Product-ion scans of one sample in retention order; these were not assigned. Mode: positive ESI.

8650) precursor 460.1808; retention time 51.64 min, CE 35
162.9773 46
167.1716 68
178.0672 37
189.0987 33
191.1024 54
195.1394 684
207.1405 27
219.0323 999
237.0440 137
261.0753 734
285.0915 67
303.1408 306
388.9108 94
406.9170 762
414.3616 32
425.1140 172
442.1562 94
442.9842 194

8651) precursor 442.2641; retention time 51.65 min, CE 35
234.9071 102
252.1951 68
262.8152 172
269.0582 57
290.1026 90
295.0069 373
298.2224 60
303.0908 73
331.2636 87
335.3904 107
356.3657 85
361.3950 67
365.1192 59
398.3316 490
400.2966 75
424.4314 999
425.3227 543
427.2480 84

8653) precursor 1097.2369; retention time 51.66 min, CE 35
446.3476 515
489.1152 498
573.4618 690
601.5019 653
697.3159 369
771.5773 420
792.3792 637
813.6537 319
827.5853 249
849.0355 343
883.9421 472
921.6090 999
933.2157 290
935.6185 508
964.4640 535
1052.6243 239
1060.3611 653
1079.6083 679

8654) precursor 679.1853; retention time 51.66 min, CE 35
271.0672 999
301.0585 23
464.2797 24
519.2184 65
522.2563 57
547.1042 33
593.1849 125
628.9932 22
635.2142 49
643.3390 21
647.2908 200
660.6846 108
661.3328 67

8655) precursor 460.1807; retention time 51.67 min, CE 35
163.0219 46
167.0077 41
178.0645 52
191.0010 69
195.0906 752
217.1433 37
219.0137 999
230.9223 51
237.0703 90
261.1287 681
285.1194 75
303.0399 420
389.0026 157
406.3820 138
407.0500 743
424.8289 285
441.8865 50
442.7581 299

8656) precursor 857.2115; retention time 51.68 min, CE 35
271.1642 590
275.1285 20
313.1200 22
321.1591 38
323.0511 26
433.1220 97
519.0869 999
587.1519 35
609.1264 45
651.0658 87
702.9770 36
770.9252 33
838.9118 27

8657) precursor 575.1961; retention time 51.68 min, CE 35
231.1932 100
309.0450 319
327.2026 226
339.3199 115
376.6739 101
380.3617 109
412.0102 158
427.4921 246
431.2687 127
484.1222 124
513.2806 189
531.3615 237
539.1110 396
547.4439 416
548.5721 106
556.1147 143
557.2418 999
566.6510 183

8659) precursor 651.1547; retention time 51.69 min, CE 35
271.0330 999
433.0083 47
475.0766 25
519.0762 570
565.0172 44
632.2067 21

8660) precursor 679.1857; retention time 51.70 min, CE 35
271.0796 999
464.4573 20
519.0445 35
522.1690 72
547.1658 35
593.1525 101
628.6890 23
629.3454 20
635.2916 52
643.2103 37
646.4736 33
647.3069 153
660.0656 42
661.1979 143

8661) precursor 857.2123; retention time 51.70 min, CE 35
271.0706 643
321.1043 47
433.1444 63
475.0505 28
519.1099 999
587.1257 33
609.1628 52
651.1115 84
703.0600 24
771.0041 34
838.9768 25

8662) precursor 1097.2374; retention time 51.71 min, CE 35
602.5271 260
617.7064 447
623.4749 302
625.2291 360
661.7804 199
673.3160 300
824.8900 199
833.5327 462
841.1984 206
847.7874 999
877.5426 551
914.8214 320
933.1759 694
934.4178 705
1034.3743 214
1052.7927 199
1053.6301 337
1060.5085 584

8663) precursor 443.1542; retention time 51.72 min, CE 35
124.9114 104
267.9008 156
268.9366 107
280.2154 140
291.3431 108
298.0938 101
311.1107 145
339.2394 101
369.1860 214
376.4464 104
383.3320 154
397.3407 160
399.2486 445
407.2546 106
411.3133 95
415.2237 112
425.3345 999
426.2956 133

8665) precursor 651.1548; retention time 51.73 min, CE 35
271.0482 999
403.1624 20
433.1095 45
475.1597 33
519.0652 582
564.9759 50

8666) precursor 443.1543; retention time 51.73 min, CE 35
195.0611 305
227.0415 611
253.2484 341
271.3075 471
274.2521 320
281.2290 356
295.2508 340
321.2247 509
339.1848 378
359.2407 329
396.7750 274
399.3658 999
407.1487 430
411.1566 370
417.7944 258
424.7056 454
425.3423 978
428.2372 247

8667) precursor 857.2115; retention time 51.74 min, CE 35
271.0350 728
272.0907 390
312.9873 23
321.1778 60
322.1492 30
324.0742 21
432.9998 62
434.0896 71
502.1837 24
519.1025 667
520.1638 999
587.6483 30
610.1349 44
651.2913 31
652.1716 79
704.0250 26
771.8535 44
840.0974 39

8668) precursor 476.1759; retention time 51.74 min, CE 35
155.0657 44
170.0923 110
179.0405 47
209.2402 27
211.0088 999
222.9672 23
231.0435 22
266.1514 20
271.0557 32
301.1536 30
319.0419 269
405.0869 52
423.0371 100
440.9887 233
459.2926 158
466.7513 22

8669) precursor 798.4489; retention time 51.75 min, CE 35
235.0679 327
277.0506 185
279.0977 265
295.1400 138
320.9329 434
323.1371 167
365.0643 638
367.0822 294
380.9440 168
385.1654 139
408.6547 217
409.2687 999
425.1609 169
453.1644 770
468.8652 158
497.1646 683
541.0819 204
780.2183 372

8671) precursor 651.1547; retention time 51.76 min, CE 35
271.1026 999
272.0385 801
404.2122 25
432.9813 31
434.1498 64
475.0880 22
476.0838 47
502.2367 23
519.2198 310
520.1362 737
566.0449 72
633.2106 23
634.2436 21

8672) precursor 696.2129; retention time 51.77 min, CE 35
237.1071 75
299.0702 80
301.1100 270
302.0728 66
315.1248 999
316.2090 311
359.1149 65
395.0045 622
462.9677 107
477.0032 227
478.1197 160
501.8660 93
502.6757 547
552.7692 77
570.7391 911
660.8058 122
677.3317 624
678.4113 564

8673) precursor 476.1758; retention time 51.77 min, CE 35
151.0950 26
154.9801 67
170.0363 183
179.1085 89
211.0209 999
223.1828 22
247.9907 24
266.0370 22
301.1291 24
319.0059 273
390.9856 20
405.0924 76
423.1027 85
440.9781 238
458.0375 35
459.0183 195

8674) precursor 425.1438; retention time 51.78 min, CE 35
248.0573 92
252.7432 88
259.1784 116
279.0880 223
295.1537 168
303.2783 187
315.9464 129
336.3923 127
341.0715 116
356.0636 93
365.4138 138
379.3380 173
381.3398 165
397.3250 266
406.2579 430
407.1710 999
411.2150 269
416.1922 236

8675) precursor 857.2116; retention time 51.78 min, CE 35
271.0396 678
272.0297 416
275.0833 21
321.0387 46
322.1175 55
433.1296 79
434.1683 52
476.2097 24
502.1706 20
519.0684 648
520.1408 999
588.1727 27
610.2370 40
651.2283 43
652.1638 88
704.0452 43
771.9102 58

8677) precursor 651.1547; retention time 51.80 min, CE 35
271.0592 999
272.0514 882
404.2168 29
433.0450 21
434.0879 66
476.1977 47
519.0899 292
520.0881 892
566.1389 89

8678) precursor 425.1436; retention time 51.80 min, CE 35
177.0005 99
191.9889 105
230.2061 184
293.0664 120
296.0810 90
304.0946 144
311.3083 80
313.1108 88
341.2924 144
353.2115 86
367.1385 238
379.2208 211
381.2705 207
393.3704 92
406.4251 395
407.1553 999
410.2748 365
411.2210 216

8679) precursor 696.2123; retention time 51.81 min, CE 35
298.9962 73
301.1353 228
315.1760 999
316.1982 361
359.1660 75
376.9749 75
395.0867 489
463.1935 88
477.1290 254
478.2187 175
485.0870 93
502.6835 529
552.7352 89
570.2621 205
570.9213 620
660.4979 82
677.1758 839
678.4239 582

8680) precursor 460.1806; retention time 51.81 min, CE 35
163.0928 50
166.9684 40
195.0923 331
196.1556 450
218.9958 401
220.1310 593
236.9344 51
238.0556 73
261.0356 245
262.1157 492
286.0674 104
302.9980 74
304.1639 352
390.1203 121
408.0104 999
425.8468 257
443.0768 151
443.9104 133

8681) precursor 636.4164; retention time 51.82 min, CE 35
190.8413 127
234.9431 91
265.1599 72
271.1537 101
272.1843 87
279.0809 56
301.0962 75
302.0967 72
322.8491 80
341.0331 46
410.9137 95
498.5364 47
517.2216 125
588.3005 120
592.4426 62
600.3182 190
618.2707 999
619.2716 689

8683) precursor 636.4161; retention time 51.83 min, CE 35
190.9626 60
221.0195 56
234.8745 100
271.1482 101
272.1440 63
279.0126 59
302.1955 79
322.9578 56
353.1177 46
366.8696 133
455.0030 111
498.7780 72
517.2681 84
582.9778 60
592.2106 51
600.1592 85
618.2697 999
619.2778 797

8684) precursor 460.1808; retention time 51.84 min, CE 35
167.0539 35
192.1266 33
195.0324 458
196.0604 519
219.0644 450
220.0600 623
237.0672 35
238.0296 57
261.0450 255
262.1599 501
286.2291 104
303.0722 108
304.1119 372
390.0510 121
407.8709 999
424.7979 61
425.9558 217
442.5243 49

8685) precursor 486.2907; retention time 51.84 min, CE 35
146.9814 33
172.9658 27
177.0165 28
190.9401 53
207.0857 26
235.1237 152
265.1835 30
279.0109 65
323.0637 120
335.3082 22
367.0116 72
381.1182 48
411.0670 57
423.1066 39
424.9788 29
468.6546 143
469.2829 999

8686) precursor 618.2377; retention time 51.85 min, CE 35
285.1887 102
286.0583 73
300.0528 31
314.7999 34
410.9028 90
429.2653 342
438.2864 34
453.3607 53
471.2252 50
484.0538 27
551.8927 69
555.2359 48
556.3991 39
572.0616 64
574.3480 66
582.2708 47
590.2379 75
600.2567 999

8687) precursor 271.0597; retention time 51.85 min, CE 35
120.9305 33
145.0488 69
152.9609 283
154.0486 25
157.9817 13
163.0726 32
203.0178 54
210.9542 55
212.1035 24
220.9624 24
222.1251 15
225.0402 74
226.9265 19
229.1157 125
243.1577 40
252.1841 54
253.0296 92
271.0573 999

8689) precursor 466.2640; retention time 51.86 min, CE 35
240.9732 70
257.1151 34
287.1141 41
294.3211 75
295.0741 413
304.2099 92
312.8371 54
317.2446 68
330.0171 57
380.2181 41
404.2689 43
406.1521 42
407.1678 37
421.2032 93
422.2218 999
430.0735 43
448.0372 124
449.2211 141

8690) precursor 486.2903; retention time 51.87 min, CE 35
172.9963 34
177.1206 27
191.0581 48
206.9806 33
235.0163 139
275.0126 21
279.1316 53
323.1583 103
367.2329 66
380.9878 21
410.9554 53
425.3867 22
469.1047 999

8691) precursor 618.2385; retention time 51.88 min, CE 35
279.0278 43
285.2929 60
297.0966 100
303.3488 31
315.2387 45
392.7022 42
411.0612 85
429.2736 550
431.3414 31
446.9880 124
449.5089 43
471.1465 52
489.1241 68
572.3111 43
582.5545 68
590.3251 144
600.2449 999
601.3664 51

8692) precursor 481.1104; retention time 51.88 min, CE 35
227.0803 27
233.0968 41
271.0716 23
395.1332 44
396.1870 89
423.3449 22
437.1817 999
463.1845 71

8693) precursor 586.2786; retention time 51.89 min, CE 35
233.1356 24
261.1441 248
421.4385 26
439.1290 62
457.1966 24
523.0253 42
528.3486 250
542.2903 23
568.2426 999

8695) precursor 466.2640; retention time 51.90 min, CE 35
136.9219 67
233.1637 52
240.9846 82
257.2214 51
258.7084 694
269.1969 75
276.9706 135
286.6991 61
295.0516 891
303.2639 56
304.0484 70
317.1486 54
329.9089 121
332.1888 80
422.3305 999
431.3593 50
447.9656 115
449.2455 100

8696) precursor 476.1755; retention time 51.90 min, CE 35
154.9679 76
170.0615 239
171.0926 141
178.8604 53
180.0704 86
211.0004 947
212.0003 999
223.1986 42
319.2697 90
320.2151 395
406.1503 151
423.3018 42
423.9964 102
441.2700 78
442.0349 312
458.7894 46
459.4647 126
460.1848 244

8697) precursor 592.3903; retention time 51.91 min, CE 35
190.9892 97
195.1578 108
234.8552 205
265.0458 48
279.0682 132
297.1322 270
322.8181 292
336.9760 250
341.1451 780
366.9653 80
380.4327 130
381.0743 999
385.2855 63
398.1855 86
424.9348 144
501.8785 56
514.7195 51
574.2761 100

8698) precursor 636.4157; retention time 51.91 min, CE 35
190.8039 93
234.9824 61
271.1108 456
279.1824 109
301.1561 230
323.0966 64
366.9788 112
411.5075 69
412.1245 59
461.1359 52
498.9935 56
505.0715 193
517.9842 143
577.4601 53
593.0710 225
601.2000 199
619.1553 999
620.3210 563

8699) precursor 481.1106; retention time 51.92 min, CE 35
227.1613 22
233.0665 48
271.0623 37
395.1863 55
396.2218 91
437.2530 999
463.3995 87

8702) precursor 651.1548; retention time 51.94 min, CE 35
271.0318 911
272.1070 812
273.2014 587
405.2511 21
434.1095 45
435.1566 71
476.9297 42
503.1483 37
519.0819 190
520.0855 276
521.1326 999
566.3896 43
567.1336 130
609.3472 23
634.4438 20
635.2355 49

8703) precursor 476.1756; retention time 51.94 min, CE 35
154.9843 55
169.9703 240
171.0874 191
179.1147 75
179.9489 85
193.0046 34
210.9669 919
211.9936 999
267.0465 54
302.0554 47
319.0649 113
320.0487 375
405.9845 223
423.9058 158
441.7917 462
459.1830 194
460.1759 336
468.1396 64

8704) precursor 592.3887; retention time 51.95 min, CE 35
191.0995 93
209.1522 52
234.8326 193
239.1308 61
253.0168 50
279.1122 217
297.1716 395
323.1094 250
337.0618 282
341.2047 659
354.0852 61
366.8824 47
380.4437 172
381.0858 999
398.1921 90
425.0077 106
574.3028 82
583.0953 53

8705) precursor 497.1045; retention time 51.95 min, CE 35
204.9883 24
278.1770 28
287.1097 35
313.1246 24
363.2233 29
365.3352 49
411.0695 49
412.0923 115
423.0541 41
425.1896 26
451.2048 67
453.1414 999
460.9193 41
465.1429 34
466.1667 25
478.3495 97
479.2735 187
487.9509 43

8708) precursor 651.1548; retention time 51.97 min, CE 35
271.0717 999
272.0621 765
273.0773 682
404.2520 25
405.1722 29
434.1754 47
435.1365 81
476.1867 28
477.0658 51
519.0858 162
520.2814 466
521.1137 954
566.4960 57
567.2283 108
609.1238 36
635.2725 78

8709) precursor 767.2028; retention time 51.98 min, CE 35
229.1048 25
257.1983 22
258.2121 46
271.1394 42
272.0184 35
286.1537 33
301.0731 981
433.1108 25
463.0638 69
505.1534 49
519.1465 51
531.1674 24
549.1506 999
635.1829 126
681.2260 82
734.2210 28
748.6010 28

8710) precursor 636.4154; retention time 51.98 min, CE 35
191.0690 96
234.7642 81
271.1189 492
286.3220 64
301.0850 354
322.8412 66
323.8967 78
474.0872 95
475.3223 72
502.9977 65
505.0947 202
513.8947 122
518.1772 58
593.1644 86
601.2148 168
605.5124 99
619.2393 999
620.3006 610

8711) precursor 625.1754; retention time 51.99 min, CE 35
286.0280 60
301.0730 999

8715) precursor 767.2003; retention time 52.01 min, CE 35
258.1190 43
271.1560 40
272.1579 22
286.1877 23
301.1132 939
463.0901 92
501.2418 26
505.1732 31
519.1954 51
549.1202 999
591.1736 22
604.3323 24
635.1722 137
680.9570 88
723.3469 26
748.1713 20
749.1532 45

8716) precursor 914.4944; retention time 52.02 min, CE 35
271.1120 163
285.9179 136
320.0739 128
346.1304 100
386.2832 145
433.1086 136
448.1857 142
588.0567 113
636.1702 162
702.3190 94
733.2289 97
752.4837 683
764.2731 329
852.1873 110
870.9434 134
882.0997 81
896.2553 999
898.3452 86

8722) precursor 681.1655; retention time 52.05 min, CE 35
258.0012 20
286.0589 78
301.1248 999
433.1746 22
463.0823 48
505.0306 29
549.1761 465
595.0954 52

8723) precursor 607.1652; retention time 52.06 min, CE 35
271.0573 999
403.1868 22
475.1796 655

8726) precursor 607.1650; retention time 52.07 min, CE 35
271.0634 999
403.1044 24
475.1144 668

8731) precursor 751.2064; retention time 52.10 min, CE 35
271.0462 723
272.0809 362
433.0968 65
434.0546 60
475.1459 24
476.2137 32
503.1866 54
504.2151 42
519.1412 894
520.1304 999
665.2377 21
666.1948 38
734.2641 43

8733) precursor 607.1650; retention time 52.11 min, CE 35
271.0762 959
272.1125 971
404.1903 34
475.2471 337
476.1437 999

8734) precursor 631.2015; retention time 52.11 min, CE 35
271.1628 64
291.2234 238
301.0576 49
323.1310 999
347.2794 70
365.2234 383
431.2351 105
449.2787 52
535.2625 280
553.2418 231
571.2055 466
583.4276 54
587.2369 226
595.3496 164
598.2287 54
599.3570 155
612.4786 65
613.2365 367

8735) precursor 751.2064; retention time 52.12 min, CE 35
271.0641 529
272.0582 383
273.1539 214
432.9981 27
434.2086 48
435.2003 48
476.3677 22
477.2220 28
503.3029 30
504.1514 21
505.2421 52
519.1657 354
520.1552 670
521.0653 999
667.1361 54
735.3036 49

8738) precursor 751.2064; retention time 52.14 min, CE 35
271.1141 714
272.1480 453
273.0717 245
433.0840 36
433.9973 71
435.1757 66
476.2457 26
477.2821 39
503.1312 42
504.1288 48
505.2800 71
519.1744 439
520.2945 972
521.2314 999
590.5253 23
667.1130 50
735.2203 59

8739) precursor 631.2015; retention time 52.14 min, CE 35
289.1171 77
291.1995 283
301.0853 110
315.2905 101
323.1294 733
335.0811 72
365.2046 359
389.2845 110
431.0490 79
439.4254 72
463.1550 70
535.1289 142
553.2601 153
571.1559 999
587.3389 353
595.0634 170
599.1668 196
613.2853 984

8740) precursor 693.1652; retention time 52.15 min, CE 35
271.1020 999
272.1905 104
433.0688 22
445.1932 27
475.1656 31
519.0807 367
520.1307 70
607.0612 150
608.1907 28
649.1025 27
675.1519 56

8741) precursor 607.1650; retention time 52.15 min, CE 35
271.0146 934
272.1047 791
273.0796 835
315.3008 22
399.4301 21
403.4293 25
405.2914 44
447.4994 30
475.1713 276
476.3569 469
477.0809 999
535.1788 26
591.5248 22

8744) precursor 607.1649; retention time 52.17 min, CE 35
271.0987 853
272.0723 539
273.1326 643
403.1652 29
405.1595 29
447.3667 22
475.1172 228
476.1024 268
477.0990 999
519.2072 25
581.2393 23
591.1894 39

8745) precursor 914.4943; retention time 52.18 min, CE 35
271.2002 138
417.0819 351
418.1559 370
435.1790 506
453.1280 382
507.1019 115
620.2532 581
647.8251 150
664.8842 124
666.0850 365
687.2331 200
716.2719 392
732.8680 124
752.1437 818
767.5835 222
778.2059 278
892.6735 168
896.5514 999

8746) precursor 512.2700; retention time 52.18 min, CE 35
157.0009 99
162.8885 248
265.2038 46
300.7939 51
302.8307 86
319.1725 190
320.0637 123
320.8176 999
338.8309 865
347.2081 81
355.7880 93
401.1707 160
416.9694 56
452.3937 121
476.2311 55
480.2448 114
494.1588 364
494.9280 379

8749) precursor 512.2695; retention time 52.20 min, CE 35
157.0417 88
162.8918 192
302.8610 109
315.1403 30
318.0496 40
318.8711 222
320.2497 222
320.9651 999
338.8633 991
347.1323 37
356.2373 64
438.2229 29
462.1992 34
480.2078 41
484.0169 32
494.3166 599
495.3433 126
503.1024 38

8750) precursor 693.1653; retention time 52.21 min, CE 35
271.0650 999
272.1480 732
273.1836 487
301.1508 40
315.1686 102
446.0846 24
447.0908 40
477.2316 46
519.1702 141
520.3173 282
521.2347 453
563.1465 40
607.9938 74
609.0891 256
645.4389 21
651.0023 22
676.1207 51
677.2809 174

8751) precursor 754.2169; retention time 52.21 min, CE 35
271.0022 492
272.0392 638
273.1294 367
274.1932 197
433.1364 30
434.1269 52
435.1325 84
436.2715 43
505.4282 80
506.3022 38
519.0613 224
520.1856 532
521.1592 809
522.0710 999
591.4063 91
592.4552 84
667.6108 48
736.4862 46

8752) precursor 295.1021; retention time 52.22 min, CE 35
115.0856 65
137.0749 47
148.9239 41
162.9662 90
169.9387 43
171.1397 60
195.0691 39
218.1318 410
237.1125 57
240.7982 73
249.0831 95
252.9417 41
254.1718 51
259.0842 123
263.1379 63
267.2056 999
277.1138 670
278.2174 199

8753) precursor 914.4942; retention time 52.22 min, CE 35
257.9361 271
389.1178 197
415.3044 387
440.2190 220
511.1415 230
542.5712 216
560.5093 293
604.7312 712
614.8892 314
623.4589 210
710.7357 206
735.4097 322
739.3550 432
782.3315 448
829.3760 739
856.0373 197
871.3849 999
897.2862 905

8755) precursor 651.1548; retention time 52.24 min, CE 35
271.0327 999
403.1570 20
433.1349 50
475.1697 33
519.1132 627
564.9919 54

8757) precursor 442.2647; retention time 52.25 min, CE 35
133.0164 187
224.2791 93
240.7733 74
258.7869 295
261.2715 88
262.8513 176
292.7193 551
294.9980 999
367.0857 64
371.2247 83
396.2231 173
403.8648 140
406.1004 221
414.9567 77
423.8156 218
424.4529 935
425.1814 271
428.2492 136

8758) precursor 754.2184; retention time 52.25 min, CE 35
271.1221 471
272.1053 520
273.1813 276
274.2164 94
433.1030 28
435.0933 74
435.9851 31
504.1955 33
505.2108 52
506.2075 51
519.2835 169
520.1646 460
521.1157 598
522.1946 999
591.3112 92
592.3001 70
667.8657 67
736.2906 69

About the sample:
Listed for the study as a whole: Petroselinum crispum, blank sample
Acquired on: LTQ-FT (Thermo Fisher Scientific)
This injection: cultivar: Paramount; tissue: shoot; organism: Petroselinum crispum
Study: LC-MS analysis of parsley
